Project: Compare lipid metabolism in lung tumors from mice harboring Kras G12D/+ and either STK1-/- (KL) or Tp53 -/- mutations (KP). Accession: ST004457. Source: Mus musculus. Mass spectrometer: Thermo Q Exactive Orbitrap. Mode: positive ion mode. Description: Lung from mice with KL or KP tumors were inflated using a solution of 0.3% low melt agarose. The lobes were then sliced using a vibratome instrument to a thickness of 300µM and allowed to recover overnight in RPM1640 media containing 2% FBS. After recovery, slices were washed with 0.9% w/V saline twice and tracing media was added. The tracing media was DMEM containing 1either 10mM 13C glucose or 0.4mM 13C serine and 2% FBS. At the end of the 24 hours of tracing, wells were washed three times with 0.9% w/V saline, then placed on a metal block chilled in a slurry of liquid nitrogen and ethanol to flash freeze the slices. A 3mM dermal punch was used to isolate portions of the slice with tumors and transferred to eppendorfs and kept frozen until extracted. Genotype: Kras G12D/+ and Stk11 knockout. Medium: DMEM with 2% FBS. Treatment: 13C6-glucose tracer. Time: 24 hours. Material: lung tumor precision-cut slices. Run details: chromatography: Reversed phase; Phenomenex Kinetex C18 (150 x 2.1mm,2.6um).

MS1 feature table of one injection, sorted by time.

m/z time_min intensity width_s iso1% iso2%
627.516 12.48 8.8e5 4 - -
738.543 12.49 1.1e7 6 40 -
585.519 12.49 9.4e6 6 45 -
740.558 12.49 7.2e6 10 - -
887.636 12.49 1.5e6 6 - -
818.569 12.49 1.4e6 5 - -
1513.180 12.49 1.3e6 7 - -
1497.103 12.49 1.2e6 8 - -
1394.095 12.49 1.2e6 4 - -
794.627 12.49 1.2e6 4 - -
779.577 12.49 1.1e6 5 - -
756.532 12.49 9.1e5 4 - -
593.546 12.49 9.1e5 5 - -
1448.191 12.50 3.3e6 7 70 -
729.563 12.50 3.0e6 5 - -
1395.099 12.50 1.9e6 3 - -
1519.223 12.50 1.9e6 5 57 -
714.545 12.50 1.5e6 7 - -
756.592 12.50 1.4e6 7 68 -
582.509 12.51 9.7e6 8 37 -
547.472 12.51 8.1e6 7 41 -
550.482 12.51 7.2e6 5 42 -
1458.167 12.51 2.6e6 6 - -
1445.076 12.51 1.9e6 4 - -
758.604 12.51 1.8e6 8 - -
844.585 12.51 1.2e6 9 - -
771.637 12.51 1.1e6 7 - -
535.508 12.51 1.1e6 5 - -
595.553 12.51 1.0e6 4 - -
656.525 12.51 7.4e6 7 53 -
747.681 12.51 2.4e6 7 - -
751.694 12.51 1.2e6 8 - -
642.508 12.51 1.1e6 4 - -
686.561 12.51 9.2e5 5 - -
565.483 12.51 8.9e5 6 - -
728.560 12.52 6.0e6 6 - -
782.605 12.52 3.9e6 12 53 -
1554.189 12.52 3.7e6 5 - -
1450.200 12.52 3.2e6 6 92 84
1396.111 12.52 2.6e6 4 71 48
743.667 12.52 2.5e6 5 65 102
604.538 12.52 1.1e6 7 - -
688.568 12.52 1.0e6 6 - -
538.539 12.52 1.0e6 5 - -
764.522 12.52 9.9e5 14 - -
742.572 12.53 1.1e7 8 - -
659.535 12.53 8.6e6 6 35 10
726.611 12.53 8.2e6 5 51 -
737.646 12.53 4.7e6 7 27 57
1444.111 12.53 3.0e6 10 76 55
812.544 12.53 2.0e6 27 - -
537.535 12.53 1.8e6 7 - -
741.660 12.53 1.7e6 7 65 -
1529.233 12.53 1.7e6 5 133 47
749.686 12.53 1.6e6 6 - -
639.498 12.53 1.2e6 4 - -
1459.169 12.53 1.2e6 4 - -
1502.153 12.53 1.1e6 11 - -
549.479 12.53 1.1e6 6 - -
840.629 12.54 5.2e6 6 49 -
1556.199 12.55 5.0e6 7 99 -
1499.213 12.55 2.6e6 5 89 45
1560.212 12.55 1.1e6 5 - -
748.683 12.55 9.8e5 5 - -
681.554 12.55 9.7e5 3 - -
764.676 12.56 9.2e6 10 48 -
678.544 12.56 8.6e6 5 43 11
829.679 12.56 6.4e6 6 54 15
743.576 12.56 4.8e6 7 - -
741.561 12.56 3.0e6 11 - -
1494.184 12.56 2.7e6 4 80 40
839.626 12.57 1.1e7 7 - -
730.540 12.57 7.6e6 5 51 -
970.719 12.57 3.2e6 5 62 28
813.770 12.57 2.0e6 11 - -
777.610 12.58 6.0e6 7 37 -
1496.102 12.58 1.3e6 5 100 -
741.526 12.58 1.2e6 13 - -
759.607 12.58 9.8e5 8 - -
778.575 12.58 4.2e6 5 - -
615.498 12.58 3.6e6 6 43 -
684.203 12.58 3.1e6 5 53 -
764.559 12.58 2.7e6 9 62 -
1420.111 12.58 2.6e6 6 72 -
1470.086 12.58 2.4e6 5 107 -
719.544 12.58 2.1e6 10 - -
822.627 12.58 2.0e6 6 - -
714.584 12.58 1.2e6 5 - -
782.640 12.58 1.0e6 5 - -
551.632 12.59 5.5e6 10 19 -
561.524 12.59 3.2e6 5 - -
1514.192 12.59 2.7e6 4 82 -
597.488 12.59 2.2e6 4 - -
1462.161 12.59 2.0e6 5 85 -
1447.131 12.59 1.4e6 11 - -
760.655 12.59 1.2e6 3 - -
717.563 12.59 9.6e5 9 - -
538.519 12.59 9.3e5 5 - -
1464.174 12.60 6.8e6 8 94 -
1422.126 12.60 5.4e6 5 87 51
1404.080 12.60 4.7e6 4 89 49
1472.142 12.60 4.2e6 4 71 43
766.682 12.60 1.8e6 10 - -
894.755 12.60 1.8e6 9 46 -
1580.200 12.60 1.4e6 4 - -
1426.064 12.60 1.3e6 5 98 -
570.509 12.60 1.1e6 5 - -
1477.142 12.60 1.0e6 3 - -
777.642 12.60 9.9e5 7 - -
797.653 12.61 9.5e6 6 51 14
1467.192 12.61 6.6e6 6 - -
1454.096 12.61 6.3e6 5 114 60
618.508 12.61 3.4e6 5 38 -
1491.194 12.61 2.6e6 5 - -
1449.146 12.61 2.3e6 5 - -
1470.129 12.61 2.2e6 15 - -
600.498 12.61 1.8e6 6 - -
1436.105 12.61 1.7e6 5 79 -
661.613 12.61 1.3e6 5 - -
1439.118 12.61 1.3e6 5 - -
716.594 12.61 1.2e6 8 - -
1517.207 12.61 1.2e6 9 - -
814.773 12.61 1.1e6 14 - -
838.692 12.61 1.1e6 8 67 -
924.784 12.61 1.1e6 19 - -
803.578 12.61 9.1e5 6 - -
827.626 12.61 9.1e5 3 - -
1504.112 12.62 3.5e6 4 92 -
1520.104 12.62 1.6e6 6 - -
717.595 12.62 1.2e6 3 - -
887.636 12.62 1.1e6 4 - -
598.491 12.62 1.0e6 5 - -
1313.868 12.62 9.2e5 3 - -
1498.158 12.63 3.6e6 5 - -
575.541 12.63 2.4e6 5 - -
756.637 12.63 2.3e6 7 - -
1496.146 12.63 1.8e6 6 - -
562.528 12.63 1.2e6 6 - -
1476.079 12.63 1.2e6 3 101 -
808.621 12.63 9.5e5 6 - -
816.588 12.63 9.4e5 4 - -
813.548 12.63 8.9e5 7 - -
1466.187 12.64 8.0e6 7 - -
862.632 12.64 6.6e6 17 59 -
808.739 12.64 3.2e6 12 - -
1468.198 12.64 3.1e6 6 48 -
1448.141 12.64 2.8e6 6 - -
540.504 12.64 2.8e6 5 57 -
1490.189 12.64 2.4e6 6 - -
1565.170 12.64 1.1e6 14 89 96
538.482 12.64 1.0e6 4 - -
948.793 12.64 9.2e5 14 - -
573.488 12.65 1.1e7 6 41 12
576.498 12.65 9.5e6 5 30 -
692.524 12.65 2.9e6 4 55 -
1450.154 12.65 1.9e6 5 79 -
535.472 12.65 1.8e6 5 - -
1540.206 12.65 1.7e6 5 83 -
674.513 12.65 1.4e6 8 - -
990.746 12.65 1.0e6 4 - -
1472.100 12.65 1.0e6 8 - -
911.827 12.65 9.9e5 13 - -
595.512 12.65 9.7e5 4 - -
1492.205 12.65 6.8e6 5 84 48
848.616 12.65 4.4e6 6 54 -
1499.166 12.65 3.1e6 10 - -
1478.096 12.65 2.4e6 5 87 -
689.514 12.65 2.3e6 3 - -
591.499 12.65 2.1e6 6 40 -
865.642 12.65 1.5e6 10 - -
1522.117 12.65 1.5e6 9 - -
594.508 12.65 1.4e6 14 - -
728.607 12.65 1.1e6 5 - -
1175.815 12.65 1.0e6 5 72 -
851.710 12.65 9.6e5 8 - -
607.391 12.66 1.9e6 5 - -
846.638 12.66 1.6e6 7 - -
510.525 12.66 1.5e6 4 - -
1564.167 12.66 1.4e6 10 - -
685.435 12.66 1.1e6 5 - -
732.590 12.67 9.7e6 13 43 -
707.568 12.67 6.9e6 5 28 -
750.620 12.67 4.6e6 8 - -
779.568 12.67 3.5e6 3 - -
1342.928 12.67 2.6e6 3 86 -
1528.112 12.67 2.0e6 9 - -
809.742 12.67 1.9e6 10 - -
791.562 12.67 1.4e6 17 - -
910.822 12.67 1.1e6 23 - -
1510.123 12.67 1.0e6 7 96 -
575.504 12.67 9.1e5 4 - -
835.669 12.68 5.4e6 6 44 15
1558.214 12.68 4.2e6 9 - -
1542.219 12.68 2.4e6 5 93 51
563.540 12.68 1.8e6 4 - -
690.543 12.68 1.5e6 9 - -
1108.772 12.68 1.4e6 6 - -
1542.963 12.68 1.3e6 6 90 -
1325.868 12.68 1.2e6 5 67 -
1547.125 12.68 9.3e5 6 104 -
